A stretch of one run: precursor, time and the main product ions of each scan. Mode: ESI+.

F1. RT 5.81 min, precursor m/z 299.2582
MZ           Abund
-------------------------
55.055       40.14
57.071       22.23
67.055       30.40
69.071       100.00
81.070       64.36
83.086       82.47
93.070       21.01
95.086       65.62
97.065       12.89
97.102       79.44
107.086      24.82
109.102      43.24
111.117      22.17
119.086      16.56
121.101      34.23
123.117      14.94
133.101      22.41
135.117      21.47
147.117      19.08
149.133      19.54
161.132      18.36
245.226      11.39

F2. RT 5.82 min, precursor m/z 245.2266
MZ           Abund
-------------------------
67.055       34.74
69.071       23.05
79.055       19.40
81.070       57.28
91.055       30.20
93.070       41.48
95.086       67.97
105.070      39.62
107.086      42.26
109.102      36.06
119.086      56.05
121.101      60.06
123.117      21.61
133.101      81.25
135.117      42.80
147.117      65.97
149.133      41.46
161.133      65.92
163.148      35.45
175.148      47.24
189.164      30.18
245.226      100.00

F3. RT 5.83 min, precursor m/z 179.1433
MZ           Abund
-------------------------
55.055       18.99
67.055       71.97
69.071       16.04
79.055       44.12
81.034       14.87
81.071       100.00
83.050       25.39
83.086       16.94
91.055       32.28
93.070       36.23
95.086       84.72
97.065       32.54
105.070      25.20
107.086      12.88
109.102      22.74
119.086      40.92
121.102      12.05
133.101      27.66
135.117      14.79
155.975      13.26
161.133      41.80
179.143      79.88

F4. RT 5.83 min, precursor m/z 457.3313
MZ           Abund
-------------------------
81.070       47.51
95.086       74.17
107.086      65.33
109.102      69.43
119.086      48.17
121.102      69.04
133.101      78.22
135.117      68.16
145.101      44.31
147.081      60.74
147.117      54.49
149.133      69.24
159.117      43.33
161.133      65.38
173.133      42.80
175.148      73.93
177.128      48.12
187.148      46.22
201.164      55.22
203.143      100.00
421.309      47.14
457.329      60.69

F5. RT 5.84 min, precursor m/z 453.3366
MZ           Abund
-------------------------
81.070       66.94
95.086       71.53
107.086      65.82
109.102      58.59
119.086      47.88
121.102      73.88
123.081      57.86
133.101      92.43
135.117      100.00
145.101      50.05
147.117      59.47
149.096      68.07
149.133      54.54
159.117      62.16
161.133      56.64
163.148      50.05
173.133      87.11
175.148      54.49
185.133      48.78
187.148      48.44
191.143      62.55
203.143      71.34

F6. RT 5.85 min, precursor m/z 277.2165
MZ           Abund
-------------------------
55.055       15.01
67.055       34.62
69.071       22.46
71.086       33.94
79.055       55.91
81.070       59.47
91.055       16.50
93.070       100.00
95.086       43.55
99.081       15.04
105.070      16.14
107.086      75.00
109.102      15.08
119.086      15.06
121.101      63.18
133.101      16.27
135.117      72.90
149.132      27.93
151.112      16.56
179.143      16.71
235.169      68.31
277.216      25.81

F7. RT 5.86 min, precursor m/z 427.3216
MZ           Abund
-------------------------
81.070       28.03
95.086       53.96
107.086      52.93
109.102      44.48
119.086      38.94
121.102      55.32
123.117      21.20
133.101      100.00
135.117      40.43
145.101      26.86
147.117      45.70
149.133      34.28
159.117      37.99
161.133      73.63
173.133      26.86
175.149      44.26
187.148      43.63
189.164      28.44
201.164      48.78
205.159      24.56
215.180      28.20
409.311      34.67

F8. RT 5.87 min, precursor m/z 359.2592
MZ           Abund
-------------------------
81.071       100.00
93.070       23.05
95.086       67.19
105.070      16.58
107.086      27.69
109.102      22.57
119.086      15.66
121.101      32.06
133.101      21.13
135.117      24.65
145.102      17.35
147.117      21.26
149.132      19.51
159.117      23.66
161.133      30.91
173.133      33.84
175.148      22.96
187.148      20.79
201.165      17.09
267.211      29.98
295.243      38.28
313.253      28.86

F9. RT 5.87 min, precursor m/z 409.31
MZ           Abund
-------------------------
81.070       46.19
95.086       100.00
107.086      78.91
109.102      69.38
119.086      63.33
121.102      80.03
133.101      70.75
135.117      65.58
145.101      58.84
147.117      70.85
149.133      44.07
159.117      67.87
161.133      74.22
163.148      42.68
173.133      58.94
175.148      56.74
187.148      79.49
189.164      46.70
201.164      63.09
205.159      52.29
215.180      45.39
409.310      38.26

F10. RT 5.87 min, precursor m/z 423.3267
MZ           Abund
-------------------------
81.071       55.47
95.086       100.00
107.086      85.64
109.102      74.46
119.086      66.46
121.102      82.47
123.117      45.56
133.101      73.54
135.117      61.43
145.101      73.34
147.117      65.19
149.133      42.99
159.117      73.54
161.133      71.04
173.133      54.15
175.148      50.54
187.148      70.65
189.164      42.53
199.148      66.80
201.164      72.95
215.179      38.96
423.326      40.75

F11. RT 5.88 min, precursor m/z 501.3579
MZ           Abund
-------------------------
81.070       80.37
93.070       35.74
95.086       72.51
105.070      42.60
107.086      65.82
109.102      59.42
119.086      52.98
121.102      98.93
133.101      100.00
135.117      43.16
145.101      66.41
147.117      51.56
149.133      56.05
159.117      50.05
161.133      54.98
173.133      44.24
175.149      49.88
185.133      40.43
187.148      43.95
189.165      32.32
199.149      47.75
201.164      44.09

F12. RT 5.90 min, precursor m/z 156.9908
MZ           Abund
-------------------------
74.938       30.30
78.998       5.30
92.949       9.97
97.008       9.48
106.992      27.39
115.964      100.00
125.003      29.71
133.975      16.69

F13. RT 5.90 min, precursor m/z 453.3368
MZ           Abund
-------------------------
81.070       56.84
95.086       62.65
107.086      61.18
109.102      46.26
119.086      44.34
121.101      70.02
133.101      64.65
135.117      95.75
145.101      42.07
147.117      44.29
149.132      52.83
159.117      42.60
161.132      54.88
173.133      62.16
175.148      50.78
185.133      39.45
187.148      42.70
191.143      48.54
199.148      39.43
203.143      100.00
217.159      60.25
435.326      38.65

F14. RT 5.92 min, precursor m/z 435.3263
MZ           Abund
-------------------------
81.070       54.98
95.086       98.44
107.086      68.51
109.102      62.65
119.086      49.66
121.101      76.07
133.101      69.29
135.117      100.00
145.101      46.75
147.117      55.52
159.117      55.42
171.117      44.04
173.133      48.78
175.148      48.19
187.148      49.41
199.148      54.93
213.164      44.14
225.164      48.63
227.180      43.82
389.282      52.00
417.316      84.42
435.327      98.44

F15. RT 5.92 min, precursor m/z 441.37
MZ           Abund
-------------------------
81.070       58.30
93.070       30.86
95.086       100.00
105.070      28.30
107.086      75.20
109.102      67.63
119.086      43.16
121.101      82.28
123.117      48.17
133.101      60.40
135.117      76.12
145.101      26.15
147.117      45.02
149.133      49.71
159.117      29.52
161.132      48.78
163.148      27.08
173.133      32.69
175.148      68.65
187.148      33.03
189.164      35.77
201.164      34.18

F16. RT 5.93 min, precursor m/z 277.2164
MZ           Abund
-------------------------
55.055       30.08
67.055       81.79
69.071       68.51
79.055       66.99
81.034       78.37
81.070       88.38
83.050       25.32
91.055       32.71
93.070       100.00
95.050       64.60
95.086       45.73
105.070      36.52
107.086      66.11
109.102      35.08
119.086      31.13
121.101      37.99
133.101      38.82
135.117      27.78
147.117      30.03
151.112      37.52
165.127      30.05
277.216      47.75

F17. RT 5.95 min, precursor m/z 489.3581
MZ           Abund
-------------------------
64.093       29.69
81.070       20.78
95.086       53.96
107.086      26.12
109.102      32.52
119.086      34.01
121.102      27.12
133.101      22.96
135.117      27.22
145.101      16.53
147.117      28.59
149.133      100.00
161.132      20.64
163.149      18.79
175.148      23.94
187.148      38.28
189.165      16.53
191.143      34.55
203.180      32.62
205.159      55.42
207.175      28.52
233.154      80.03

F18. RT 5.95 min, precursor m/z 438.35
MZ           Abund
-------------------------
81.070       73.63
95.086       100.00
107.086      81.88
109.102      89.79
119.086      58.01
121.101      82.47
123.081      51.37
133.101      71.78
135.117      81.59
145.101      68.02
147.117      62.01
149.096      59.72
149.133      52.39
159.117      69.73
161.133      64.79
163.148      42.43
173.133      54.93
175.148      61.87
187.148      40.77
201.164      56.59
203.143      94.53
217.159      49.27

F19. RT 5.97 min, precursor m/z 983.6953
MZ           Abund
-------------------------
495.345      26.86
496.349      4.67
511.340      100.00
512.343      17.11

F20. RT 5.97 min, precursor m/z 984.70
MZ           Abund
-------------------------
495.345      28.32
496.349      11.35
511.340      100.00
512.343      44.65
513.348      4.37

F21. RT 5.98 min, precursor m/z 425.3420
MZ           Abund
-------------------------
81.071       87.89
85.065       22.16
95.086       100.00
105.070      23.18
107.086      54.00
109.102      63.13
119.086      31.57
121.102      48.97
133.101      51.61
135.117      37.30
145.101      26.00
147.117      42.65
149.133      27.47
159.117      30.03
161.133      47.09
173.133      25.34
175.148      25.85
187.148      44.60
189.164      22.57
201.164      32.50
295.242      24.28
313.253      24.12

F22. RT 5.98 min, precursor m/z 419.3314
MZ           Abund
-------------------------
81.070       32.20
95.086       47.56
107.086      41.63
109.102      40.55
119.086      30.15
121.101      42.72
133.101      36.87
135.081      25.63
135.117      35.84
145.101      27.78
147.117      28.66
149.096      33.25
149.133      32.15
159.117      38.65
161.133      29.00
173.133      25.66
175.148      32.62
199.148      25.05
201.164      29.15
215.180      24.78
243.174      25.76
419.332      100.00

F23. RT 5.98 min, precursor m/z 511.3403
MZ           Abund
-------------------------
63.971       4.62
465.333      1.09
466.337      1.48
494.329      0.51
511.339      100.00

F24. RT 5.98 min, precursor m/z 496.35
MZ           Abund
-------------------------
81.070       0.81
107.086      0.94
109.102      0.98
121.102      0.94
269.133      1.00
496.348      100.00

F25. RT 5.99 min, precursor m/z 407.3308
MZ           Abund
-------------------------
81.070       20.03
95.086       100.00
107.086      22.00
109.101      26.59
119.086      17.18
121.101      22.49
123.117      12.02
133.101      16.99
135.117      14.58
145.101      24.79
147.117      20.26
149.133      13.39
159.117      17.13
161.132      18.81
163.148      12.04
175.148      12.55
187.148      19.38
189.164      14.17
201.164      25.46
203.179      13.37
205.159      16.39
407.329      15.01

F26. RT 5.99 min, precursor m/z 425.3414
MZ           Abund
-------------------------
81.070       81.54
85.065       36.55
93.070       27.98
95.086       100.00
107.086      67.82
109.101      83.94
119.086      49.02
121.101      55.57
123.117      29.17
133.101      77.83
135.117      63.04
145.101      39.31
147.117      58.06
149.132      35.96
159.117      34.69
161.133      68.95
173.132      37.67
175.149      41.11
187.148      53.61
189.164      28.66
201.163      36.01
215.180      26.39

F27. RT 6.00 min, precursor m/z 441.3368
MZ           Abund
-------------------------
81.070       41.92
85.065       30.03
95.086       100.00
107.086      65.72
109.101      79.10
119.086      51.37
121.101      78.96
123.117      40.28
133.101      60.30
135.117      69.34
145.101      36.65
147.117      49.24
149.133      37.96
159.117      38.28
161.133      52.88
163.148      28.54
173.133      44.75
175.148      48.34
187.148      39.23
189.164      39.89
191.143      31.01
201.164      38.82

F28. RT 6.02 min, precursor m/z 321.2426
MZ           Abund
-------------------------
69.071       4.60
81.070       23.79
93.070       12.34
95.086       63.67
107.086      30.57
109.102      19.95
119.086      14.23
121.101      65.53
123.117      9.88
133.101      17.49
135.117      33.42
141.984      7.70
145.101      10.31
147.117      24.44
149.133      12.55
159.117      17.15
161.133      11.51
173.132      32.91
187.148      21.69
189.164      22.90
243.211      100.00
261.221      7.73

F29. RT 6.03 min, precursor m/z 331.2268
MZ           Abund
-------------------------
81.070       16.83
95.086       19.06
107.086      18.57
109.101      30.25
119.086      15.70
121.101      25.15
133.101      24.78
135.117      11.08
147.117      24.22
159.117      16.66
161.132      19.80
173.133      14.76
189.164      11.10
225.164      13.23
227.179      58.30
229.195      20.23
243.174      11.83
243.211      45.19
253.195      50.44
271.205      100.00
272.209      10.91
331.226      18.73

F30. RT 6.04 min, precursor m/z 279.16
MZ           Abund
-------------------------
57.071       28.03
67.055       10.77
69.071       6.84
81.070       15.39
93.070       8.94
95.086       12.12
107.086      5.19
109.101      4.13
121.102      4.53
135.117      4.45
149.023      100.00
150.027      5.09

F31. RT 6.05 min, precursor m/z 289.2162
MZ           Abund
-------------------------
81.070       10.88
93.070       10.45
95.086       21.15
105.070      6.62
107.086      15.69
109.102      19.17
119.086      10.66
121.101      18.57
133.101      14.55
135.117      14.92
147.117      16.93
149.133      19.51
159.117      79.10
161.133      10.08
173.133      15.75
187.148      9.67
189.164      10.54
191.143      15.44
219.138      66.02
229.195      100.00
230.199      9.44
243.211      10.58

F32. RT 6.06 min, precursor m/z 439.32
MZ           Abund
-------------------------
81.070       61.77
93.070       41.72
95.086       88.92
105.070      38.96
107.086      77.73
109.102      91.55
119.086      56.64
121.101      100.00
123.117      45.17
133.101      76.76
135.117      63.09
137.096      38.55
145.101      50.83
147.117      58.94
149.096      40.01
149.132      70.31
159.117      57.86
161.133      66.31
173.133      49.44
175.148      43.92
187.148      50.63
201.163      51.42

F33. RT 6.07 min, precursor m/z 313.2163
MZ           Abund
-------------------------
95.086       5.72
155.085      11.23
159.117      12.92
169.101      4.27
173.132      9.19
183.117      4.73
197.132      10.54
211.148      24.85
253.195      100.00
254.198      14.33

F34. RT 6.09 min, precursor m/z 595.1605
MZ           Abund
-------------------------
64.085       1.81
133.065      2.59
135.044      29.30
136.048      2.97
297.076      2.76
298.081      1.47
403.080      3.21
404.088      3.31
430.068      3.80
431.073      1.80
445.092      2.51
448.079      1.43
463.102      12.77
464.106      4.86
549.117      3.36
550.122      2.72
551.135      1.71
563.132      1.52
579.129      2.91
580.136      13.56
581.140      7.70
595.160      100.00

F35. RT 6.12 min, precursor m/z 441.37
MZ           Abund
-------------------------
64.013       24.10
81.071       56.98
93.070       27.25
95.086       100.00
107.086      60.35
109.102      84.42
119.086      29.64
121.102      66.21
123.117      44.65
133.101      47.39
135.117      61.96
145.102      32.01
147.117      30.81
149.133      40.58
159.117      25.78
161.133      39.70
173.133      30.30
175.149      35.03
187.148      30.76
189.164      32.28
201.164      25.88
215.180      23.49

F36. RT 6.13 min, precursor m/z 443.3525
MZ           Abund
-------------------------
81.071       54.83
93.070       34.89
95.086       100.00
107.086      69.68
109.102      85.94
119.086      57.62
121.102      83.89
123.117      51.86
133.101      60.06
135.117      81.10
145.102      32.13
147.117      58.35
149.133      72.66
159.117      32.98
161.133      42.80
163.148      41.80
175.149      37.28
187.148      40.43
189.164      30.54
201.164      36.72
203.180      36.40
205.159      30.96

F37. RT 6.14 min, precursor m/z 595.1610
MZ           Abund
-------------------------
64.020       4.57
133.065      2.15
135.044      26.25
136.048      2.82
297.076      2.79
298.083      1.63
299.092      1.36
403.080      3.36
404.088      2.91
430.067      3.32
431.073      2.46
445.091      2.72
463.102      11.35
464.106      5.26
549.118      3.97
550.122      2.34
551.136      1.67
563.134      1.73
579.127      2.87
580.137      12.96
581.140      7.67
595.160      100.00

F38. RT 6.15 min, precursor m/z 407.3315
MZ           Abund
-------------------------
81.070       22.92
95.086       36.79
107.086      26.88
109.102      28.66
119.086      23.56
121.101      27.17
133.101      26.73
135.117      27.98
145.101      47.27
147.117      24.80
149.133      21.00
159.117      42.46
161.133      34.16
173.133      24.57
175.148      29.00
187.148      47.46
189.164      22.05
201.164      100.00
203.180      19.26
215.180      40.14
389.321      25.15
407.331      44.85

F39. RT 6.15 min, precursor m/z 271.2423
MZ           Abund
-------------------------
81.070       51.46
93.070       23.94
95.086       63.33
105.070      24.56
107.086      42.43
109.102      57.76
119.086      33.81
121.101      38.82
123.117      31.71
133.101      28.42
135.117      37.13
147.117      32.76
149.133      32.35
159.117      24.16
161.132      45.95
163.148      25.15
175.148      42.16
187.148      25.76
189.164      32.37
201.164      28.64
215.179      38.92
271.242      100.00

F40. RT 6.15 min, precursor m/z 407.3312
MZ           Abund
-------------------------
81.070       22.34
95.086       37.45
105.070      17.76
107.086      30.76
109.101      25.46
119.086      23.22
121.101      26.15
123.117      17.75
133.101      27.29
135.117      28.00
145.101      47.34
147.117      25.12
149.132      20.90
159.117      44.58
161.132      30.76
173.132      23.11
175.148      23.34
187.148      43.97
201.164      100.00
202.167      28.59
215.179      36.40
407.330      30.81

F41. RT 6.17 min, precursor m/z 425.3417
MZ           Abund
-------------------------
81.070       41.87
85.065       32.28
95.086       100.00
107.086      53.08
109.102      94.53
119.086      28.78
121.101      60.35
123.117      32.81
133.101      40.16
135.117      55.91
145.101      28.64
147.117      36.89
149.133      41.28
159.117      27.17
161.133      47.09
163.148      25.54
175.148      29.61
187.148      28.86
189.164      29.61
191.179      26.98
201.164      40.01
203.180      38.40

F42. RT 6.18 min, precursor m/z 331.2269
MZ           Abund
-------------------------
81.070       22.12
95.050       20.63
95.086       23.33
107.086      30.74
109.102      32.10
119.086      15.75
121.101      44.14
123.117      28.96
133.101      19.36
135.117      13.34
145.101      16.11
147.117      35.86
159.117      13.39
161.132      23.19
173.133      13.78
227.179      43.97
229.195      14.31
243.211      27.44
253.195      50.10
271.206      100.00
272.209      12.76
331.226      13.13

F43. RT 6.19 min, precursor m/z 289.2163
MZ           Abund
-------------------------
81.070       9.30
93.070       18.30
95.086       19.21
105.070      8.44
107.086      23.75
109.102      25.02
119.086      17.88
121.101      100.00
123.117      6.53
133.101      15.47
135.117      9.74
147.117      17.20
149.132      10.64
159.117      17.53
161.133      12.65
173.133      18.98
187.148      6.73
189.164      5.96
219.138      10.42
229.075      7.48
229.195      35.60
243.210      9.53

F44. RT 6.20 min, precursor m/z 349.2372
MZ           Abund
-------------------------
81.070       35.57
95.049       26.90
95.086       49.44
105.070      19.63
107.086      51.03
109.101      67.53
119.086      37.11
121.101      100.00
123.117      27.27
133.101      38.43
135.117      47.78
145.101      16.98
147.117      45.63
149.132      24.07
161.133      40.11
173.133      28.37
189.163      32.18
229.194      28.42
243.211      46.75
253.195      28.00
271.206      61.62
289.216      24.69

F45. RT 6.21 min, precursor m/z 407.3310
MZ           Abund
-------------------------
81.070       45.97
95.086       75.29
107.086      58.64
109.102      57.28
119.086      39.65
121.102      50.05
123.117      34.50
133.101      54.98
135.117      43.80
145.101      55.96
147.117      39.62
149.133      36.16
159.117      59.96
161.133      59.62
173.133      43.90
175.148      44.95
187.148      67.33
189.164      30.47
201.164      100.00
215.180      63.23
389.322      27.12
407.330      49.34

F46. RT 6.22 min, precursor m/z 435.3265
MZ           Abund
-------------------------
69.071       40.72
81.070       64.55
93.070       42.46
95.086       90.87
105.070      40.80
107.086      82.67
109.102      68.31
119.086      71.29
121.102      96.58
123.117      100.00
133.101      61.52
135.081      93.80
135.117      57.62
137.096      84.18
145.101      47.39
147.117      46.17
149.096      56.20
159.117      65.09
161.133      46.92
173.132      50.34
175.112      40.19
435.328      43.16

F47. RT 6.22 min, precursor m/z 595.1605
MZ           Abund
-------------------------
121.029      0.97
135.044      24.28
136.047      2.57
167.034      4.31
297.076      1.78
429.134      5.34
430.137      2.50
431.082      1.21
431.149      2.33
445.094      2.27
463.101      3.14
464.106      1.24
549.118      23.75
550.122      12.51
551.128      2.75
563.133      3.23
564.138      1.68
579.127      2.27
580.136      5.02
581.138      2.04
595.160      100.00

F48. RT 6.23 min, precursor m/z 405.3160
MZ           Abund
-------------------------
69.071       42.26
81.070       47.14
83.086       42.72
95.086       100.00
97.065       34.59
107.086      61.77
109.102      74.41
119.086      46.78
121.101      84.33
123.117      67.43
133.101      49.71
135.117      60.16
145.101      41.09
147.117      41.24
159.117      52.98
173.132      46.58
185.133      39.50
187.148      51.76
201.164      38.57
255.211      33.89
387.305      64.50
405.312      94.24

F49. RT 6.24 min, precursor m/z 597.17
MZ           Abund
-------------------------
121.029      1.90
135.044      32.00
136.047      11.65
167.034      6.49
429.134      3.76
430.137      8.51
431.146      7.48
446.098      3.35
464.105      3.69
549.117      3.92
550.121      47.34
551.124      18.44
552.130      3.92
564.138      5.84
565.139      2.23
580.134      5.90
581.139      7.89
582.142      3.08
597.166      100.00

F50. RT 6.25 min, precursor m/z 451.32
MZ           Abund
-------------------------
81.070       48.29
95.086       49.93
107.086      47.73
109.101      40.26
119.086      51.46
121.101      57.52
133.101      80.91
135.117      45.92
137.096      84.62
145.101      63.82
147.117      56.74
149.096      69.04
159.117      66.60
161.132      46.56
171.117      38.65
173.132      48.05
175.148      48.73
185.132      54.59
187.148      39.11
199.148      47.85
203.143      100.00
217.159      58.64

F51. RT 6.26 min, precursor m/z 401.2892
MZ           Abund
-------------------------
57.071       100.00
64.042       12.29
64.046       13.35
67.055       22.47
69.071       24.18
71.086       91.36
81.070       53.61
83.086       39.84
85.102       57.57
93.070       11.24
95.086       79.15
97.029       90.92
97.101       20.67
99.044       18.95
107.086      17.04
109.102      55.96
119.086      10.40
121.101      17.36
123.117      28.12
127.039      13.90
133.101      11.25
283.263      69.73

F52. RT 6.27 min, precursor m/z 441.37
MZ           Abund
-------------------------
81.070       60.01
93.070       28.56
95.086       100.00
105.070      23.08
107.086      61.72
109.101      74.85
119.086      42.94
121.101      76.37
123.117      35.60
133.101      50.10
135.117      54.74
145.101      31.81
147.117      53.08
149.133      51.95
159.117      31.96
161.133      38.43
163.148      26.56
175.148      36.55
187.148      33.35
189.164      33.42
201.164      31.93
203.180      26.54

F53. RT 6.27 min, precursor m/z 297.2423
MZ           Abund
-------------------------
55.055       9.86
57.034       8.48
57.071       28.17
67.055       25.20
69.070       17.94
71.086       27.76
79.055       5.98
81.070       40.75
83.086       16.00
93.070       9.66
95.086       42.80
97.102       12.40
107.086      16.11
109.101      19.62
121.101      13.10
123.117      7.39
135.117      13.29
141.127      6.75
149.133      5.42
169.159      20.15
183.138      100.00
251.236      8.18

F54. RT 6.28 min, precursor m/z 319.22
MZ           Abund
-------------------------
56.965       4.05
109.101      4.11
182.995      7.54
192.979      10.25
210.990      100.00
211.993      7.62
224.968      7.08
229.001      6.93
234.006      11.83

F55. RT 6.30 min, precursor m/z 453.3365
MZ           Abund
-------------------------
81.070       72.31
95.086       100.00
107.086      79.25
109.102      90.77
119.086      72.36
121.102      76.81
123.117      46.07
133.101      71.58
135.117      67.38
145.101      57.37
147.117      69.82
149.096      56.84
149.133      51.81
159.117      64.16
161.133      65.58
173.133      60.89
175.148      48.22
187.148      73.29
189.163      47.19
199.148      63.38
201.164      54.93
203.143      53.71

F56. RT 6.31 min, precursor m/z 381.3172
MZ           Abund
-------------------------
69.071       23.50
81.070       48.05
93.070       23.57
95.086       71.44
105.070      24.02
107.086      51.07
109.102      47.73
119.086      45.83
121.101      52.20
123.117      24.95
133.101      100.00
135.117      47.97
147.117      62.45
149.133      56.30
159.117      25.95
161.132      41.28
163.148      22.90
175.148      36.25
189.164      25.73
201.164      28.15
203.180      58.98
217.195      24.38

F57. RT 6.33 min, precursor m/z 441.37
MZ           Abund
-------------------------
69.070       32.79
81.070       58.35
93.070       40.82
95.086       99.90
107.086      67.33
109.101      100.00
119.086      43.31
121.101      78.96
123.117      48.17
133.101      61.96
135.117      71.48
145.101      29.49
147.117      49.15
149.132      43.75
159.117      34.40
161.132      55.18
173.133      28.96
175.148      42.94
187.148      38.35
189.164      36.65
201.164      36.13
203.180      29.74

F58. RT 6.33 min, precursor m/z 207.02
MZ           Abund
-------------------------
115.964      100.00
133.975      22.25
147.117      16.78

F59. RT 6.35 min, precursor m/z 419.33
MZ           Abund
-------------------------
81.070       41.21
95.086       73.24
107.086      64.45
109.102      41.63
119.086      44.21
121.101      67.04
133.101      57.67
135.117      90.48
145.101      41.65
147.117      48.41
149.132      57.81
159.117      53.08
161.133      47.07
163.148      39.89
173.132      46.92
175.148      43.99
199.148      40.21
201.164      47.92
215.179      43.07
227.179      34.96
269.226      92.68
419.331      100.00

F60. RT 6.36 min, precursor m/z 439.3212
MZ           Abund
-------------------------
81.070       67.09
95.086       96.00
107.086      70.90
109.102      81.69
119.086      50.00
121.101      76.07
133.101      54.69
135.081      45.65
135.117      60.64
145.101      46.75
147.117      53.47
149.096      50.39
149.133      45.26
159.117      52.29
161.132      52.73
175.148      50.05
177.127      56.98
185.133      45.43
187.148      47.46
189.164      40.75
203.143      100.00
217.159      43.24

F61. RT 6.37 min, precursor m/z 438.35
MZ           Abund
-------------------------
81.070       44.58
95.086       82.23
107.086      64.89
109.101      66.02
119.086      44.41
121.101      71.48
133.101      62.21
135.117      54.59
145.101      46.73
147.117      58.11
149.096      42.53
149.132      52.64
159.117      57.81
161.133      51.42
173.132      41.38
175.148      44.68
177.128      45.00
185.132      45.02
187.148      49.83
201.164      41.14
203.143      100.00
217.159      49.46

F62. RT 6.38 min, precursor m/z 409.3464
MZ           Abund
-------------------------
81.070       58.30
93.070       32.37
95.086       100.00
107.086      59.96
109.101      61.77
119.086      37.67
121.101      61.82
123.117      36.55
133.101      38.01
135.117      51.61
145.101      30.20
147.117      43.19
149.132      50.73
159.117      37.45
161.132      44.29
163.148      40.99
173.132      30.57
175.148      35.67
187.148      33.28
189.164      33.01
201.164      40.77
203.179      44.29

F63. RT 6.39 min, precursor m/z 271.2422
MZ           Abund
-------------------------
81.070       30.32
93.070       12.32
95.086       45.19
105.070      13.51
107.086      22.16
109.101      47.95
119.086      18.71
121.101      25.98
123.117      24.72
133.101      17.40
135.117      25.22
147.117      28.69
149.133      31.49
159.117      10.94
161.132      41.65
163.148      27.10
175.148      36.01
187.148      13.67
189.164      18.97
201.164      29.86
215.179      26.56
271.242      100.00

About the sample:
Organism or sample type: Euphorbiaceae
Acquired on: Q-Exactive Plus
Preparation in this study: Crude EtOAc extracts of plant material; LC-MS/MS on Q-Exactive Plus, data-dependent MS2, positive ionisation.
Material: plant crude extract
Extract: ethyl acetate
Method: Q-Exactive Plus, ddMS2, positive mode
Setting: New Caledonia
Data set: New Caledonian Euphorbiaceae part2
